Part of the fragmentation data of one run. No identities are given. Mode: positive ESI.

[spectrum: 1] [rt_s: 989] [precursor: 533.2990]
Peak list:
(86.096 97) / (119.049 31) / (136.075 396) / (137.059 81) / (137.078 32)
(179.070 403) / (180.073 38) / (196.097 999) / (197.100 110) / (197.128 94)
(225.123 48) / (309.182 97)

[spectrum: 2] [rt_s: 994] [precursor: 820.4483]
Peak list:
(86.096 47) / (136.075 999) / (137.078 81) / (161.091 35) / (189.087 92)
(215.139 89) / (223.108 41) / (233.091 45) / (233.149 124) / (249.159 34)
(251.103 91) / (284.159 85) / (310.212 100) / (320.182 39) / (334.140 59)
(338.207 333) / (339.211 64) / (473.278 59) / (501.271 80) / (588.304 31)

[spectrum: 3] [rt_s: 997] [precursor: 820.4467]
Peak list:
(86.096 42) / (136.075 999) / (137.078 78) / (161.091 33) / (171.076 33)
(189.087 92) / (215.138 74) / (223.107 40) / (233.092 50) / (233.149 111)
(249.159 39) / (251.103 82) / (284.160 104) / (310.212 91) / (320.184 43)
(334.139 55) / (338.207 345) / (339.210 52) / (346.174 31) / (473.278 62)
(501.271 90)

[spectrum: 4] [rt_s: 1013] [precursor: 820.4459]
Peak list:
(86.096 36) / (136.075 999) / (137.079 90) / (189.087 106) / (215.138 64)
(223.107 37) / (233.092 42) / (233.149 90) / (249.159 42) / (251.102 67)
(284.160 90) / (310.212 60) / (320.181 40) / (334.141 45) / (338.208 293)
(339.212 53) / (473.275 62) / (501.272 83) / (588.302 32)

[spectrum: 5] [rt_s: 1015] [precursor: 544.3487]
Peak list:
(104.106 87) / (184.072 140) / (236.148 56) / (512.325 97) / (526.330 32)
(544.348 999)

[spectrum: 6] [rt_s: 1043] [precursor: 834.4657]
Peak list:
(86.096 85) / (136.075 999) / (137.078 60) / (146.117 183) / (189.085 61)
(223.107 44) / (229.154 70) / (233.091 73) / (247.165 143) / (249.159 46)
(251.103 100) / (298.177 136) / (310.211 130) / (334.141 68) / (338.208 287)
(339.212 76) / (501.273 50)

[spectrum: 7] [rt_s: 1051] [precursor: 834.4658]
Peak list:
(86.096 51) / (136.076 999) / (137.079 74) / (146.117 155) / (161.092 36)
(171.076 31) / (189.087 57) / (223.108 49) / (229.154 72) / (233.093 49)
(247.166 130) / (249.159 38) / (251.103 82) / (298.176 105) / (310.213 102)
(334.138 53) / (338.207 277) / (339.211 59) / (346.174 32) / (473.277 35)
(501.274 49)

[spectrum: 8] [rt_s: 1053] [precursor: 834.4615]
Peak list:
(86.096 53) / (136.075 999) / (137.079 84) / (146.117 166) / (171.076 36)
(189.087 59) / (223.107 43) / (229.155 73) / (233.091 55) / (247.165 114)
(249.161 40) / (251.102 70) / (298.176 116) / (310.212 110) / (334.139 52)
(338.207 280) / (339.210 57) / (346.178 31) / (473.275 47) / (501.271 42)

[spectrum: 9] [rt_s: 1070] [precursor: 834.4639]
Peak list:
(136.075 999) / (137.080 79) / (146.117 130) / (189.086 61) / (229.154 56)
(233.092 52) / (247.165 112) / (249.159 36) / (251.102 74) / (298.176 101)
(310.212 60) / (334.139 43) / (338.207 269) / (339.212 50) / (473.277 42)
(501.269 40)

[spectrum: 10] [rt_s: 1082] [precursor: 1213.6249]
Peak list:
(86.096 41) / (91.054 48) / (136.075 999) / (137.079 107) / (182.081 45)
(193.097 39) / (221.092 54) / (233.129 350) / (234.133 68) / (261.124 156)
(279.134 79) / (310.214 70) / (318.145 58) / (338.208 174) / (339.211 37)
(362.176 38) / (419.195 46) / (499.215 38) / (501.270 75)

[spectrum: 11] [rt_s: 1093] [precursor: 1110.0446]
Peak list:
(86.096 55) / (91.054 43) / (119.049 46) / (136.075 999) / (137.079 79)
(233.128 139) / (251.102 31) / (261.123 100) / (279.134 376) / (280.136 55)
(310.213 65) / (316.129 31) / (338.208 160) / (344.163 40) / (362.170 42)
(419.194 58) / (473.274 34) / (490.265 41) / (501.273 73)

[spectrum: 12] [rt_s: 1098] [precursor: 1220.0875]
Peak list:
(119.049 53) / (136.075 999) / (137.078 84) / (196.097 36) / (221.091 40)
(233.128 404) / (234.133 55) / (261.124 207) / (262.128 40) / (310.217 51)
(318.145 71) / (338.208 167) / (362.171 42) / (419.195 46) / (473.279 38)
(490.263 53) / (499.224 42) / (501.270 83)

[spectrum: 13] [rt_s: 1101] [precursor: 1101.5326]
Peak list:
(86.097 46) / (91.054 45) / (119.049 42) / (136.075 999) / (137.079 83)
(233.128 139) / (261.123 87) / (279.134 293) / (280.140 41) / (310.213 31)
(338.208 135) / (339.210 31) / (344.160 39) / (362.172 51) / (419.193 46)
(473.278 37) / (501.266 51)

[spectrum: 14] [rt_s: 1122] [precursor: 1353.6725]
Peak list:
(91.054 51) / (136.075 999) / (137.079 93) / (173.128 36) / (193.097 50)
(201.124 37) / (221.091 47) / (233.092 47) / (233.128 223) / (235.143 36)
(251.104 79) / (258.145 50) / (261.124 137) / (296.196 44) / (302.113 43)
(318.144 104) / (320.125 42) / (324.193 190) / (338.208 51) / (362.171 39)
(419.196 52) / (453.213 60) / (459.261 68) / (481.210 36) / (487.254 122)
(490.266 48)

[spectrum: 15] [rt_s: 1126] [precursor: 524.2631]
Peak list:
(111.044 31) / (137.060 162) / (184.073 87) / (231.175 55) / (236.149 43)
(249.185 124) / (277.179 999) / (278.183 180) / (290.159 114) / (295.190 30)
(320.222 42) / (351.217 415) / (352.221 86) / (360.202 152) / (383.243 208)
(384.247 57) / (400.230 31) / (508.329 60) / (524.256 277)

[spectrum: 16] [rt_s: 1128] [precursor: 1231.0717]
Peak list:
(120.081 163) / (136.075 999) / (137.079 72) / (159.091 80) / (177.101 48)
(197.128 34) / (205.096 59) / (221.090 47) / (223.108 188) / (228.135 39)
(233.091 51) / (233.129 615) / (234.131 86) / (249.161 36) / (250.118 55)
(251.103 79) / (261.123 428) / (262.127 54) / (273.137 57) / (278.114 240)
(278.149 35) / (279.115 39) / (312.155 64) / (318.145 187) / (365.143 94)
(374.208 53) / (375.165 48) / (391.196 40) / (429.214 60) / (437.215 60)
(447.225 56) / (457.210 47) / (482.236 42) / (488.249 47) / (589.269 61)
(775.346 72)

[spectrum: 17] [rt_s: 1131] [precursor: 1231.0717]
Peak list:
(91.054 39) / (120.080 121) / (136.075 999) / (137.078 107) / (159.091 97)
(165.103 40) / (177.101 60) / (205.097 55) / (221.091 46) / (223.107 149)
(233.090 46) / (233.128 618) / (234.131 82) / (250.119 66) / (251.102 68)
(261.123 480) / (262.127 51) / (273.134 59) / (278.113 223) / (301.128 44)
(312.155 55) / (318.145 183) / (365.146 118) / (374.206 59) / (391.200 42)
(429.214 62) / (437.224 48) / (447.223 53) / (457.208 47) / (475.217 40)
(482.242 55) / (488.250 62) / (544.241 39) / (589.263 69) / (651.314 40)
(775.341 68)

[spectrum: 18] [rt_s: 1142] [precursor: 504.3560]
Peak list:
(104.107 258) / (184.073 364) / (402.249 999) / (403.253 193) / (417.228 54)
(486.342 63) / (488.276 96) / (504.354 198)

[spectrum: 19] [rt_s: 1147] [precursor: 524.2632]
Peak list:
(137.059 93) / (184.072 32) / (231.175 35) / (249.185 85) / (277.180 999)
(278.184 160) / (320.222 58) / (351.217 566) / (352.220 119) / (383.243 42)
(431.183 155) / (432.187 34) / (474.226 33) / (492.237 41) / (524.257 39)

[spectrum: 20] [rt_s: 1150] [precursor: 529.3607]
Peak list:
(104.106 35) / (116.106 33) / (129.102 77) / (147.112 33) / (160.097 144)
(184.073 140) / (217.129 42) / (226.118 39) / (234.135 46) / (236.148 56)
(261.155 36) / (277.152 47) / (290.160 176) / (291.163 30) / (304.175 48)
(346.222 39) / (360.237 39) / (400.268 44) / (401.277 81) / (402.248 232)
(403.254 59) / (442.280 999) / (443.284 266) / (444.287 54) / (454.316 46)
(482.311 958) / (483.314 258) / (484.318 51) / (492.334 65) / (494.347 87)
(495.351 36) / (510.342 248) / (511.344 83) / (529.361 69)

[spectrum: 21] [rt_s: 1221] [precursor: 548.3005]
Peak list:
(104.107 405) / (125.000 34) / (184.073 999) / (185.077 47) / (312.121 33)
(422.194 115) / (462.226 61) / (502.283 31) / (514.292 35)

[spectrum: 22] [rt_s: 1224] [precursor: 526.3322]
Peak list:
(104.107 122) / (117.077 40) / (144.101 70) / (184.073 847) / (185.078 47)
(236.149 999) / (237.152 111) / (290.159 111) / (312.121 43) / (358.221 34)
(398.254 70) / (399.260 35) / (450.284 37) / (474.322 42) / (480.295 301)
(481.301 86) / (490.316 67) / (492.332 309) / (493.335 100) / (508.328 189)
(509.329 62)

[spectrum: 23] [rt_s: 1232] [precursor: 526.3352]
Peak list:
(104.107 461) / (117.079 45) / (144.102 33) / (184.073 999) / (185.076 57)
(222.089 46) / (236.149 579) / (237.152 57) / (256.094 47) / (290.159 45)
(299.112 112) / (312.120 115) / (440.265 164) / (441.266 45) / (490.315 46)
(492.330 205) / (493.335 67) / (508.326 111) / (509.330 39)

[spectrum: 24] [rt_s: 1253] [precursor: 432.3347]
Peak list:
(104.107 178) / (126.022 53) / (132.101 49) / (136.062 270) / (137.045 550)
(236.151 31) / (279.233 34) / (305.212 51) / (415.270 226) / (416.276 38)
(430.353 43) / (432.333 999)

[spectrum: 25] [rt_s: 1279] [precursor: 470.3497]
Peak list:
(236.150 26) / (470.348 999)

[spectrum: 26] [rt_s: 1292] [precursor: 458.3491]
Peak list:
(236.148 24) / (285.241 42) / (458.347 999)

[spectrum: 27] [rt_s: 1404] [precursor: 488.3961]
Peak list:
(104.107 336) / (133.086 61) / (146.982 62) / (165.090 41) / (277.218 32)
(285.243 45) / (431.218 401) / (432.219 36) / (488.396 999)

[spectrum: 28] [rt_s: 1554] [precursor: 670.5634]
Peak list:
(133.086 42) / (184.074 25) / (283.263 183) / (284.266 40) / (371.161 30)
(497.218 21) / (525.252 23) / (583.257 47) / (584.263 606) / (585.264 177)
(586.264 25) / (611.255 28) / (639.248 68) / (640.245 25) / (653.273 25)
(668.584 38) / (670.562 999)

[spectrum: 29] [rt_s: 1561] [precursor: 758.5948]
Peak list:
(133.087 25) / (177.110 16) / (184.073 324) / (684.586 22) / (758.595 999)

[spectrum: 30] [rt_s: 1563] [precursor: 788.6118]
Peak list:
(89.060 52) / (101.096 50) / (117.090 78) / (133.086 87) / (145.122 113)
(177.113 82) / (184.073 853) / (185.076 57) / (189.148 61) / (236.150 45)
(496.362 63) / (497.365 42) / (753.545 38) / (768.542 47) / (769.552 46)
(785.617 70) / (786.618 999) / (788.616 125)

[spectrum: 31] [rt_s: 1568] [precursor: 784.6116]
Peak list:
(184.073 645) / (185.077 24) / (277.180 33) / (613.449 27) / (784.610 999)

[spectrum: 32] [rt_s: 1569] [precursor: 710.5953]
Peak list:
(184.073 80) / (339.287 13) / (351.289 12) / (381.297 30) / (710.595 999)

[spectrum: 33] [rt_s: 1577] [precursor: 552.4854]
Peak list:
(104.107 558) / (105.110 35) / (133.086 34) / (184.073 999) / (185.077 48)
(258.109 30) / (534.394 53) / (552.482 40)

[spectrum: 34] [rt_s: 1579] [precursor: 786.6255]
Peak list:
(89.060 71) / (117.090 59) / (133.085 394) / (177.112 151) / (184.073 999)
(185.076 47) / (221.139 40) / (313.311 31) / (786.629 250)

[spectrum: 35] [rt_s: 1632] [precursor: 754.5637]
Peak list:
(184.073 999) / (185.077 104) / (494.347 81) / (496.362 97) / (754.563 483)

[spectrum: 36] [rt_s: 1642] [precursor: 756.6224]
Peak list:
(89.060 109) / (97.102 45) / (101.096 101) / (117.091 117) / (133.086 200)
(144.104 43) / (145.122 263) / (177.112 110) / (184.073 713) / (185.077 130)
(186.078 55) / (189.148 121) / (236.150 231) / (478.355 176) / (479.358 47)
(494.350 178) / (496.363 999) / (497.368 249) / (498.376 241) / (499.383 55)

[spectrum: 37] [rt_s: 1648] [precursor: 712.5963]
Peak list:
(184.073 219) / (380.317 41) / (446.350 63) / (656.548 999) / (657.548 174)

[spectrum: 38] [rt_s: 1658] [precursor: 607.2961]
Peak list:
(102.127 45) / (547.273 171) / (548.276 66) / (607.291 999)

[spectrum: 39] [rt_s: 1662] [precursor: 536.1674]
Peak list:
(147.066 416) / (148.067 52) / (149.045 394) / (150.046 45) / (167.055 127)
(207.032 30) / (221.084 136) / (223.064 122) / (225.043 33) / (239.095 73)
(281.051 999) / (282.052 254) / (283.049 107) / (299.062 665) / (300.063 167)
(301.060 69) / (326.966 153) / (327.966 42) / (341.018 139) / (342.019 42)
(344.977 81) / (359.029 80) / (415.037 364) / (416.038 148) / (417.035 82)

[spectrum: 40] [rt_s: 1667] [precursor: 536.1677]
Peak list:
(147.066 395) / (148.067 46) / (149.045 453) / (150.046 48) / (167.055 188)
(221.084 130) / (223.064 130) / (225.043 40) / (239.095 96) / (281.052 999)
(282.052 237) / (283.049 97) / (299.062 907) / (300.063 209) / (301.060 89)
(326.966 142) / (327.967 38) / (341.018 127) / (342.019 40) / (344.977 105)
(359.028 100) / (415.037 401) / (416.038 162) / (417.035 81)

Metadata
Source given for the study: freshwater phytoplankton environmental sample
MS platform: impact
Study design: Phytoplankton and cyanopeptide profiles were studied in three hypertrophic fishponds sampled monthly from April to September. Plankton-net biomass extracts were analysed by LC-MS/MS and GNPS molecular networking.
Sample: extract: 75% methanol in water; setting: eutrophic fishpond; method: C18 reversed-phase, ESI positive, Bruker Impact HD QTOF; material: plankton net biomass from pond surface water
Title: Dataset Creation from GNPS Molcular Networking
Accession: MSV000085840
